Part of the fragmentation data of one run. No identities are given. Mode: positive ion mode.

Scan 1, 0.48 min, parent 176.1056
#m/z;norm. int.
82.0540;0.278
86.0248;0.080
87.0453;0.093
88.0220;0.353
91.0555;0.051
94.0540;0.214
95.0615;0.103
105.0709;0.069
107.0503;0.067
107.0868;0.064
108.0699;0.321
121.1023;0.098
133.0664;0.058
134.0715;0.498
135.0792;1.000
144.9326;0.046
146.9382;0.055
146.9507;0.059
149.0961;0.058
153.0914;0.058
159.1188;0.066
161.0835;0.074
176.1082;0.750

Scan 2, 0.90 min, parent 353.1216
#m/z;norm. int.
120.0824;0.091
136.0770;0.056
139.0503;0.117
140.0690;0.043
145.0301;0.055
163.0389;1.000
183.1020;0.062
225.0081;0.089
353.1205;0.585

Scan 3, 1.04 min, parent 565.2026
#m/z;norm. int.
146.0599;0.182
188.0704;1.000
189.0737;0.142
205.0970;0.318
206.1012;0.049

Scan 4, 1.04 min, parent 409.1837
#m/z;norm. int.
120.0824;0.050
136.0772;0.041
143.1083;0.045
146.0601;0.227
181.0745;0.963
182.0787;0.099
183.0991;0.503
188.0706;1.000
189.0740;0.173
205.0970;0.325
206.1035;0.044
249.0655;0.098
251.0132;0.078
393.1936;0.042

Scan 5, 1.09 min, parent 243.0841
#m/z;norm. int.
81.0714;0.201
84.0823;0.116
85.0663;0.081
86.0980;0.105
95.0498;0.155
95.0872;0.090
102.0930;1.000
109.0664;0.108
116.0723;0.077
123.0460;0.150
123.0823;0.085
123.1188;0.390
125.0982;0.073
137.0598;0.106
140.0488;0.501
155.0726;0.845
156.0765;0.103
165.0571;0.167
179.0703;0.108
180.0449;0.101
181.0524;0.551
182.0561;0.081
182.1571;0.146
193.0528;0.247
193.1419;0.280
195.0686;0.145
197.0841;0.103
199.0674;0.475
202.1107;0.135
203.0267;0.093
207.0685;0.212
215.0593;0.141
217.0783;0.704
222.0014;0.083
225.0760;0.209
227.0628;0.128

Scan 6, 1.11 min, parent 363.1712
#m/z;norm. int.
146.0600;0.152
151.0390;0.120
181.0745;0.053
185.1172;0.272
188.0705;0.815
189.0740;0.096
205.0971;0.252
206.1035;0.043
251.1035;0.048
303.0889;0.218
303.1410;1.000
304.1444;0.174
304.2113;0.251

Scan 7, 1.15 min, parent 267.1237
#m/z;norm. int.
75.0646;0.047
81.0711;0.094
84.0455;0.086
93.0713;0.094
95.0503;0.055
99.0455;0.112
99.0816;0.044
107.0872;0.052
109.0661;0.101
110.0721;0.041
111.0816;0.054
113.9640;0.184
120.0812;0.733
121.1024;0.053
123.0819;0.040
125.0607;0.048
131.9758;0.085
136.0632;0.089
139.0520;0.149
162.0923;0.043
166.0863;1.000
167.0918;0.147
207.0688;0.173
207.0992;0.399
208.0710;0.045
208.1024;0.046
209.0607;0.071
209.0816;0.257
221.1287;0.181
227.0812;0.054
245.0142;0.135
249.0904;0.155
249.1273;0.192
251.0935;0.048

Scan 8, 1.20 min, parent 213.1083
#m/z;norm. int.
81.0705;0.439
84.9611;0.317
85.0662;0.540
93.0704;0.599
95.0496;0.903
95.0871;0.357
97.0652;0.511
99.0445;0.487
99.0818;0.309
107.0506;0.320
107.0860;0.689
109.0652;1.000
111.0456;0.299
111.0809;0.765
113.0613;0.310
121.0664;0.336
123.0808;0.556
125.0599;0.781
125.0976;0.316
127.0754;0.480
135.0806;0.637
137.0613;0.377
149.0615;0.317
149.0963;0.522
151.0392;0.594
151.0773;0.627
152.1070;0.876
153.0910;0.911
155.0723;0.345
167.0702;0.752
168.1041;0.340
169.0858;0.615
170.1175;0.927
177.0932;0.398
195.0676;0.357
195.1038;0.904

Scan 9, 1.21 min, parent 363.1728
#m/z;norm. int.
185.1199;0.046
188.0705;0.110
303.1082;0.051
303.1411;1.000
304.1444;0.170
304.2176;0.044

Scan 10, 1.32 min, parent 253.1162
#m/z;norm. int.
95.0507;0.055
97.0662;0.050
109.0665;0.045
110.0718;0.065
121.0398;0.119
123.0458;0.043
136.0758;0.338
156.0789;0.060
165.0570;0.050
193.0835;1.000
194.0871;0.111
208.0966;0.184
209.1197;0.041
235.1086;0.292
236.1145;0.050

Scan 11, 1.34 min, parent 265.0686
#m/z;norm. int.
86.0974;0.044
95.0504;0.056
99.0453;0.066
113.9639;0.272
116.0722;0.065
120.0810;1.000
121.0858;0.096
131.9759;0.098
135.0046;0.061
139.0520;0.088
199.0304;0.060
207.0650;0.321
207.1023;0.137
209.0818;0.087
224.1279;0.044
249.1253;0.124

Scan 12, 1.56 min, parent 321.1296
#m/z;norm. int.
84.9611;0.076
86.0614;0.070
86.0978;0.076
87.0454;0.066
99.0454;0.060
120.0820;0.052
185.0441;0.059
280.1753;0.109
299.0965;0.121
303.1412;1.000
304.1477;0.129
305.1177;0.134
317.1068;0.058

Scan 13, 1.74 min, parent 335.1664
#m/z;norm. int.
303.1412;1.000
304.1446;0.177
335.1674;0.500

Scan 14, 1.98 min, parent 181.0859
#m/z;norm. int.
79.0548;0.143
81.0704;0.242
91.0548;0.123
93.0703;0.556
95.0496;0.522
95.0859;0.396
97.0652;0.472
99.0445;0.577
99.0808;0.122
105.0703;0.159
107.0859;0.296
109.0663;0.172
109.1015;0.204
111.0445;0.136
111.0820;0.131
113.9639;0.465
119.0856;0.224
121.0287;0.116
121.0650;0.231
121.1013;0.434
123.0443;0.304
123.0806;1.000
125.0599;0.683
131.9743;0.184
135.0804;0.611
136.0773;0.177
137.0961;0.528
139.0753;0.144
147.0804;0.190
153.0910;0.132
155.1086;0.138
159.9692;0.133
163.0752;0.633
163.1115;0.124
165.0909;0.591
181.0883;0.634

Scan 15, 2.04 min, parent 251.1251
#m/z;norm. int.
81.0706;0.405
85.0662;0.478
86.0969;0.479
93.0704;0.553
95.0496;0.761
95.0860;0.621
99.0444;1.000
105.0703;0.389
107.0858;0.545
109.0651;0.882
111.0809;0.524
119.0858;0.365
121.0650;0.546
123.0807;0.974
125.0598;0.781
125.0978;0.388
133.1030;0.453
135.0805;0.566
139.0521;0.434
145.1011;0.456
147.0824;0.355
149.0982;0.422
151.0756;0.421
153.0910;0.450
159.0826;0.532
169.1223;0.481
173.0984;0.413
175.1143;0.723
191.1063;0.363
193.0848;0.774
195.1003;0.381
207.1044;0.462
217.1258;0.427
233.1207;0.497
235.0995;0.531
235.1363;0.542

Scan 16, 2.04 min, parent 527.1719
#m/z;norm. int.
84.0455;0.012
86.0978;0.042
104.1083;0.011
110.0729;0.027
123.0449;0.013
129.1034;0.009
137.0612;0.012
140.0685;0.059
151.0407;0.023
156.0785;0.015
159.0785;0.013
163.0400;0.010
181.0510;0.012
184.0762;0.027
185.0444;0.015
211.0786;0.032
220.0706;0.071
221.0783;0.052
265.1444;0.015
267.0866;0.012
267.1256;0.014
267.1607;0.030
269.1415;0.012
281.1392;0.010
283.1213;0.014
283.1512;0.124
284.1592;0.030
311.1330;0.013
329.0903;0.085
383.1362;0.043
393.2174;0.030
425.1498;0.010
465.1730;0.108
466.1862;0.042
467.1498;0.059
527.1734;1.000

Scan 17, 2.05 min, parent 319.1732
#m/z;norm. int.
81.0713;0.018
83.0506;0.018
84.0821;0.024
86.0979;0.048
95.0496;0.026
95.0859;0.037
97.0663;0.037
99.0445;0.045
101.0612;0.023
107.0872;0.026
109.0664;0.049
111.0807;0.033
114.0567;0.019
118.0881;0.018
121.0664;0.017
121.1028;0.019
123.0806;0.039
125.0614;0.018
125.0976;0.018
127.0409;0.020
127.0769;0.018
135.0821;0.019
137.0617;0.025
141.0912;0.028
146.1193;0.023
149.0617;0.020
149.0984;0.021
151.0410;0.021
163.1137;0.022
167.1086;0.019
177.0548;0.032
205.1256;0.017
209.1175;0.043
249.1529;0.026
267.1638;0.038
319.1725;1.000

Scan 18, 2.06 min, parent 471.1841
#m/z;norm. int.
84.0454;0.007
84.0819;0.008
86.0969;0.020
89.0612;0.011
95.0109;0.014
96.0193;0.007
112.0146;0.008
113.0212;0.017
116.0723;0.009
140.0698;0.007
163.0412;0.008
181.0522;0.008
184.0758;0.007
185.0420;0.031
189.0550;0.008
201.0371;0.019
203.0527;0.017
219.0634;0.013
234.0649;0.007
234.0861;0.161
235.0912;0.036
259.0784;0.050
277.1096;0.022
309.1354;0.008
323.1225;0.008
425.1560;0.008
440.1661;0.019
441.1726;0.052
442.1857;0.010
471.1833;1.000

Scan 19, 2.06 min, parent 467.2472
#m/z;norm. int.
84.0822;0.007
85.0296;0.007
86.0978;0.015
107.0506;0.009
113.0224;0.007
123.0455;0.007
135.0821;0.009
137.0614;0.008
139.0407;0.005
139.0517;0.007
155.0723;0.009
163.0752;0.035
164.0813;0.008
167.0701;0.058
168.0759;0.012
177.0698;0.010
181.0519;0.007
184.0749;0.007
185.0445;0.008
193.0875;0.005
195.1016;0.033
196.1081;0.010
209.0835;0.009
211.0996;0.011
213.1121;0.089
214.1156;0.022
232.0705;0.037
259.0831;0.011
273.0695;0.011
275.0914;0.006
281.1411;0.011
283.1565;0.010
287.1487;0.029
288.1523;0.013
438.1583;0.007
467.2462;1.000

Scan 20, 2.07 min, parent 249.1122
#m/z;norm. int.
81.0706;0.223
85.0654;0.187
93.0704;0.260
95.0496;0.183
95.0859;0.188
99.0445;0.290
105.0702;0.211
107.0860;0.260
109.0652;0.256
121.0651;0.239
123.0806;0.297
129.0701;0.351
131.0857;0.633
133.1012;0.221
135.0805;0.197
145.0667;0.175
145.1010;0.235
149.0960;0.196
149.1325;0.232
157.0649;0.235
159.0804;1.000
160.0846;0.189
161.0960;0.437
171.0802;0.236
173.0961;0.301
187.0754;0.925
189.0909;0.617
189.1308;0.210
191.0718;0.198
191.1064;0.215
204.0783;0.449
204.1380;0.213
209.0791;0.223
221.1170;0.172
231.1016;0.450
233.1206;0.205

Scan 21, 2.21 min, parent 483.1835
#m/z;norm. int.
137.0597;0.012
138.0632;0.008
184.0758;0.005
215.1388;0.013
303.0871;0.005
335.1006;0.006
351.1415;0.006
483.1836;1.000

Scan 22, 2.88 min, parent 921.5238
#m/z;norm. int.
921.5233;1.000

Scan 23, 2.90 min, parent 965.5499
#m/z;norm. int.
291.1334;0.008
965.5498;1.000

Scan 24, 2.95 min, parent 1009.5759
#m/z;norm. int.
1009.5758;1.000

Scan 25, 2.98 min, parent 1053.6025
#m/z;norm. int.
1053.6022;1.000

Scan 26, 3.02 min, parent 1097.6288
#m/z;norm. int.
1097.6283;1.000

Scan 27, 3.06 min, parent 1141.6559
#m/z;norm. int.
137.0605;0.005
167.0715;0.005
1141.6547;1.000

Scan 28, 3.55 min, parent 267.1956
#m/z;norm. int.
79.0549;0.327
81.0704;0.858
83.0861;0.357
85.0653;0.396
93.0703;0.663
95.0506;0.331
95.0859;0.914
97.0652;0.365
99.0444;0.429
99.0808;0.313
105.0702;0.375
107.0858;0.756
109.0650;0.454
109.1015;0.592
111.0807;0.458
119.0857;0.440
121.1013;0.689
123.0806;0.663
125.0962;0.520
131.0855;0.291
133.1012;0.413
135.1168;0.310
137.0960;0.658
139.1116;0.358
145.1012;0.345
147.1167;0.433
149.0960;0.440
163.1117;0.411
165.1273;0.379
209.1168;0.383
233.1535;0.334
249.1522;0.391
249.1886;0.875
251.1643;0.294
251.2003;0.323
267.1995;1.000

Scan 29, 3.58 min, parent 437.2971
#m/z;norm. int.
81.0704;0.028
83.0499;0.023
85.0659;0.019
89.0602;0.021
93.0704;0.037
95.0497;0.037
95.0860;0.041
97.0653;0.020
99.0446;0.044
105.0704;0.022
107.0858;0.044
109.0651;0.039
109.1013;0.024
111.0807;0.030
119.0855;0.031
121.0651;0.020
121.1011;0.020
123.0425;0.028
123.0805;0.036
125.0595;0.019
125.0963;0.056
133.1012;0.029
135.0802;0.021
145.1012;0.024
147.1169;0.020
149.0960;0.035
151.0751;0.019
153.0906;0.024
161.0960;0.021
163.1120;0.023
167.1069;0.022
195.0628;0.032
251.1291;0.019
321.1667;0.019
419.2850;0.048
437.2924;1.000

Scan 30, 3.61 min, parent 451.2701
#m/z;norm. int.
81.0690;0.012
83.0482;0.012
85.0639;0.013
93.0689;0.016
95.0481;0.013
95.0845;0.015
99.0429;0.025
107.0842;0.022
109.0634;0.022
109.0998;0.017
121.0382;0.016
123.0803;0.019
125.0946;0.029
133.1011;0.013
137.0597;0.023
139.0500;0.021
149.0961;0.015
151.0738;0.014
155.1069;0.012
165.0901;0.022
167.0694;0.012
173.1153;0.016
225.1100;0.015
251.1250;0.046
309.1663;0.016
335.1824;0.266
336.1859;0.063
349.1983;0.026
375.2144;0.013
377.1929;0.029
393.2243;0.119
394.2282;0.031
417.2523;0.016
433.2583;0.067
434.2602;0.018
451.2679;1.000

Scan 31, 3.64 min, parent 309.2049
#m/z;norm. int.
81.0705;0.287
83.0498;0.217
85.0653;0.234
93.0704;0.301
95.0860;0.299
99.0445;0.988
99.0809;0.278
105.0703;0.257
107.0859;0.418
109.0651;0.409
109.1015;0.284
119.0858;0.304
121.1014;0.333
123.0806;0.482
125.0963;0.406
127.0755;0.262
127.1118;0.508
133.1012;0.271
135.0805;0.238
137.0598;0.232
137.0962;0.236
145.1012;0.255
147.1169;0.267
149.0961;0.257
151.1117;0.278
153.0931;0.224
155.1066;0.245
163.1117;0.382
205.1222;0.772
209.1534;0.289
211.0786;0.219
223.1326;0.589
273.1894;0.265
275.2050;0.212
291.1946;0.760
309.2091;1.000

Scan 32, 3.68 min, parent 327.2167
#m/z;norm. int.
81.0704;0.594
83.0498;0.293
85.0655;0.292
93.0704;0.467
95.0497;0.285
95.0860;0.589
97.0653;0.560
99.0445;0.610
99.0820;0.251
107.0860;0.506
109.0651;0.419
109.1015;0.360
111.0808;0.324
119.0859;0.311
121.1014;0.469
123.0807;0.388
125.0600;0.381
125.0963;0.461
127.1120;0.394
133.1013;0.283
137.0597;0.776
137.0978;0.247
139.1135;0.408
145.1012;0.295
149.0962;0.307
151.1119;0.300
155.1068;0.290
163.1116;0.614
205.1226;0.542
223.1326;0.512
249.1848;0.295
277.0908;0.259
282.1819;0.260
291.2003;0.611
309.2109;0.249
327.2197;1.000

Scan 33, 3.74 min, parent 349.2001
#m/z;norm. int.
81.0705;0.031
93.0704;0.049
95.0496;0.029
95.0860;0.040
97.0653;0.026
99.0445;0.076
101.0601;0.033
105.0702;0.025
107.0859;0.047
109.0653;0.036
111.0809;0.028
119.0873;0.029
121.1015;0.035
123.0806;0.050
125.0962;0.072
133.1012;0.032
135.0807;0.032
139.0771;0.026
145.1013;0.026
147.1170;0.026
149.0962;0.049
153.0931;0.025
163.1116;0.026
165.0910;0.028
167.1068;0.033
175.0757;0.036
183.1018;0.043
189.1273;0.033
209.1172;0.044
223.1328;0.024
233.1190;0.024
251.1299;0.024
293.1745;0.034
315.1959;0.034
333.2052;0.079
349.1986;1.000

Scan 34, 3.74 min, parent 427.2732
#m/z;norm. int.
81.0704;0.685
83.0498;0.608
85.0653;0.378
89.0603;0.578
91.0557;0.332
93.0704;1.000
95.0498;0.548
95.0860;0.546
97.0652;0.500
99.0446;0.909
99.0808;0.315
101.0613;0.382
105.0703;0.376
107.0859;0.884
109.0652;0.820
109.1028;0.340
111.0821;0.378
119.0858;0.453
121.1028;0.432
123.0445;0.381
123.0806;0.649
125.0963;0.766
127.0755;0.501
127.1120;0.316
133.0648;0.320
133.1013;0.629
135.0805;0.401
145.1033;0.322
147.1169;0.351
149.0962;0.498
151.1120;0.375
153.0912;0.348
163.1115;0.437
165.0909;0.333
167.1067;0.369
275.1279;0.460

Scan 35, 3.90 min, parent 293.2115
#m/z;norm. int.
81.0704;0.787
85.0654;0.341
91.0547;0.466
93.0703;0.785
95.0496;0.408
95.0860;1.000
97.0653;0.376
99.0444;0.728
99.0809;0.527
105.0702;0.743
107.0859;0.806
109.0651;0.472
109.1015;0.648
111.0806;0.338
119.0858;0.612
121.1029;0.672
123.0806;0.636
125.0599;0.332
125.0963;0.588
127.1118;0.496
131.0857;0.405
133.1013;0.560
135.0806;0.415
135.1167;0.381
137.0979;0.435
145.1030;0.375
147.1169;0.502
149.0960;0.631
151.1117;0.712
159.1171;0.365
163.1117;0.339
233.1334;0.409
275.1690;0.327
275.2050;0.654
277.2208;0.713
293.2154;0.690

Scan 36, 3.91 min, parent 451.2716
#m/z;norm. int.
81.0713;0.048
89.0602;0.030
93.0704;0.057
95.0506;0.031
95.0860;0.048
97.0662;0.029
99.0445;0.075
105.0702;0.032
107.0859;0.050
109.0651;0.045
109.1016;0.037
111.0810;0.033
119.0872;0.038
121.0413;0.041
121.1015;0.034
123.0439;0.036
123.0806;0.046
125.0599;0.030
125.0962;0.072
133.1013;0.035
135.0806;0.036
137.0597;0.058
137.0962;0.032
139.0502;0.060
149.0963;0.036
153.0931;0.033
165.0908;0.053
183.1041;0.039
193.1206;0.036
249.1506;0.045
251.1297;0.034
309.1672;0.072
393.2245;0.036
433.2595;0.086
434.2608;0.033
451.2685;1.000

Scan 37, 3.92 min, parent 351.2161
#m/z;norm. int.
81.0705;0.101
85.0662;0.055
93.0714;0.100
95.0496;0.065
95.0861;0.105
97.0662;0.046
99.0446;0.128
105.0702;0.063
107.0859;0.113
109.0651;0.101
109.1015;0.076
111.0807;0.065
119.0858;0.087
121.0651;0.048
121.1014;0.062
123.0807;0.107
125.0978;0.112
133.1029;0.072
135.0806;0.067
137.0961;0.056
145.0879;0.073
145.1013;0.057
147.1168;0.057
149.0964;0.078
151.1139;0.054
153.0909;0.075
159.1190;0.046
163.1139;0.064
165.0934;0.074
167.1069;0.061
189.1146;0.062
205.1256;0.046
209.1170;0.067
315.1967;0.048
333.2110;0.081
351.2206;1.000

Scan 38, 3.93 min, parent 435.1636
#m/z;norm. int.
81.0706;0.037
89.0605;0.023
93.0714;0.033
95.0860;0.030
99.0444;0.039
107.0858;0.036
109.0651;0.034
111.0444;0.031
111.0808;0.028
119.0856;0.027
121.0649;0.023
121.1029;0.026
123.0821;0.031
125.0963;0.055
127.0771;0.031
133.1030;0.031
135.0807;0.025
149.0594;0.028
149.0963;0.029
153.0912;0.039
165.0911;0.025
167.0701;0.052
177.0548;0.032
181.0524;0.023
181.0860;0.026
183.1039;0.024
201.1118;0.055
209.0802;0.044
235.0945;0.024
273.1746;0.022
293.1357;0.042
377.1556;0.025
377.2315;0.025
401.2182;0.038
417.2734;0.026
435.1638;1.000

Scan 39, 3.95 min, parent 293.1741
#m/z;norm. int.
81.0704;0.270
91.0547;0.259
93.0703;0.354
95.0496;0.215
95.0860;0.341
99.0445;0.413
99.0809;0.368
105.0702;0.352
107.0859;0.386
109.0651;0.255
109.1015;0.215
117.0701;0.180
119.0857;0.280
121.1013;0.256
123.0806;0.375
125.0597;0.209
125.0962;0.204
127.1118;0.228
131.0857;0.220
133.1012;0.317
135.0805;0.264
137.0961;0.189
145.1012;0.190
147.1168;0.250
149.0980;0.291
151.1116;0.237
155.1064;0.183
159.1169;0.194
163.1117;0.170
175.1119;0.171
233.1328;0.289
235.1326;0.179
275.1687;0.241
275.2050;0.276
276.2020;0.172
293.1773;1.000

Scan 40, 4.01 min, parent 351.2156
#m/z;norm. int.
81.0712;0.081
85.0653;0.039
93.0704;0.060
95.0496;0.037
95.0860;0.101
97.0653;0.042
99.0445;0.084
99.0809;0.040
105.0703;0.046
107.0858;0.099
109.0651;0.058
109.1014;0.053
111.0808;0.037
113.0977;0.038
119.0858;0.051
121.1013;0.053
123.0807;0.073
125.0978;0.067
127.1121;0.036
131.0854;0.037
133.1012;0.048
135.0804;0.046
135.1186;0.037
137.0963;0.037
145.1011;0.041
147.1187;0.045
149.0981;0.037
151.1118;0.035
153.0911;0.038
159.1167;0.035
163.1137;0.037
165.0912;0.039
167.1065;0.038
183.1042;0.049
333.2107;0.063
351.2141;1.000

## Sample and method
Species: Homo sapiens
Mass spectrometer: Q Exactive
Preparation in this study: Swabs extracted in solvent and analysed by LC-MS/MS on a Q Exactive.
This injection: material: skin swab
Study: MS Group 3 through 3
